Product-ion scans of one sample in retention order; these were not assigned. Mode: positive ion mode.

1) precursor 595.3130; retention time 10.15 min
> 90.9769|41
> 123.0425|54
> 137.0571|28
> 158.9649|71
> 181.0829|26
> 184.8896|57
> 200.9542|49
> 226.9518|100
> 237.1099|74
> 252.8766|56
> 320.8628|46
> 593.2952|30
> 593.3284|27
> 595.3067|40

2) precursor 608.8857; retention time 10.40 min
> 158.9638|10
> 179.0670|8
> 195.0987|9
> 200.9527|100
> 209.0774|13
> 237.1114|9
> 251.1292|11
> 279.1205|8
> 280.8942|10
> 303.1147|7
> 323.1494|10
> 336.9272|16
> 605.4153|10
> 607.3707|7

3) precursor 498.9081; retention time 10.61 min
> 90.9768|21
> 123.0429|9
> 158.9647|47
> 179.0681|12
> 197.0800|13
> 223.0919|8
> 226.9518|100
> 227.9568|8
> 237.1107|11
> 295.1478|11
> 311.1476|15
> 367.1737|10
> 497.2375|13
> 497.2818|11

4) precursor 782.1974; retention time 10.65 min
> 123.0415|53
> 164.0787|46
> 200.9496|45
> 209.0790|45
> 216.9241|100
> 226.9530|93
> 231.0603|40
> 235.1293|37
> 267.1206|63
> 311.1459|46
> 378.9115|67
> 381.1818|35
> 441.2166|54
> 725.6556|48

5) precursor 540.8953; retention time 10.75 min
> 64.9794|8
> 123.0441|8
> 137.0596|8
> 195.1069|9
> 200.9521|100
> 201.9559|8
> 226.9496|12
> 237.1063|10
> 253.1029|10
> 279.1182|9
> 295.1507|8
> 336.9275|32
> 538.2683|9
> 539.2896|24

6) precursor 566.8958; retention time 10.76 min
> 90.9774|21
> 123.0423|9
> 123.0734|8
> 158.9632|58
> 195.0985|8
> 197.0781|10
> 209.0778|9
> 219.0984|11
> 226.9512|100
> 227.9545|13
> 253.1044|11
> 279.1155|10
> 293.1367|9
> 362.9232|8

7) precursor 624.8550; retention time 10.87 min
> 123.0411|2
> 158.9647|2
> 200.9574|3
> 216.9247|3
> 226.9525|8
> 393.9680|2
> 455.9868|3
> 475.9943|3
> 477.9860|4
> 540.0071|14
> 541.0130|3
> 558.0146|3
> 622.0287|100
> 623.0338|16

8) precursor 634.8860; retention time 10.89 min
> 90.9778|6
> 123.0415|10
> 158.9659|29
> 184.8916|8
> 195.1004|9
> 200.9530|16
> 211.0949|8
> 216.9233|12
> 226.9509|100
> 293.1407|7
> 307.1494|10
> 363.1820|7
> 571.5070|6
> 572.5016|10

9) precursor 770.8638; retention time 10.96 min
> 90.9800|11
> 158.9641|8
> 200.9551|12
> 226.9520|100
> 228.9585|6
> 253.1059|7
> 253.1382|9
> 294.9370|11
> 295.1546|8
> 336.9316|8
> 362.9265|11
> 369.1896|7
> 430.9135|11
> 559.5192|6

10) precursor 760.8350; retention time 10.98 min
> 80.9483|11
> 137.0556|8
> 158.9645|12
> 179.1057|8
> 193.0848|14
> 216.9241|31
> 218.9182|7
> 226.9532|100
> 227.9601|7
> 237.1118|13
> 323.1812|7
> 352.9025|30
> 420.8849|35
> 423.2053|7

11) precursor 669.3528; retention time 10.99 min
> 90.9780|15
> 103.0126|8
> 123.0424|15
> 137.0572|16
> 158.9638|28
> 181.0789|11
> 200.9516|11
> 226.9518|100
> 235.1313|10
> 237.1093|18
> 253.1125|9
> 293.1403|12
> 309.1306|9
> 323.1458|10

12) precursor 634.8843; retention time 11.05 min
> 123.0388|5
> 158.9677|17
> 197.0785|7
> 211.0944|12
> 226.9517|100
> 239.1271|6
> 253.1016|5
> 311.1485|6
> 362.9294|22
> 367.1750|5
> 430.9147|20
> 497.2055|6
> 499.2571|5
> 631.5315|9

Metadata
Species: Homo sapiens
Acquired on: maXis
Run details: clinical group: Crohn's disease; material: feces
Study: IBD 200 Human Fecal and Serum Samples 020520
